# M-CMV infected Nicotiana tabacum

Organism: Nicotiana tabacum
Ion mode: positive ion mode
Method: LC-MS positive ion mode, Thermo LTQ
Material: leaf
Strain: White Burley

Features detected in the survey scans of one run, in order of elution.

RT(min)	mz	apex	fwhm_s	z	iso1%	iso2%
6.24	912.5	9.6e4	15	1	75	-
6.25	911.7	6.0e4	4	-	-	-
6.26	706.3	1.8e5	6	1	40	-
6.26	773.8	1.4e5	5	1	53	-
6.26	888.5	1.5e5	8	1	60	-
6.26	886.5	9.7e4	10	-	-	-
6.26	160.9	7.5e4	14	-	-	-
6.27	768.5	2.3e5	5	1	53	19
6.27	780.6	6.1e4	3	1	33	20
6.30	880.0	5.8e4	5	1	59	-
6.30	882.2	5.9e4	4	-	-	-
6.32	95.7	1.2e5	6	-	-	-
6.32	199.0	8.1e4	18	-	-	-
6.34	96.8	8.5e5	17	1	4	-
6.35	182.0	7.7e4	9	-	-	-
6.41	180.1	8.2e4	28	-	-	-
6.42	195.9	2.1e5	21	1	21	-
6.52	304.1	1.1e5	36	1	19	-
6.55	95.6	5.8e4	6	-	-	-
6.58	96.1	1.2e5	6	-	-	-
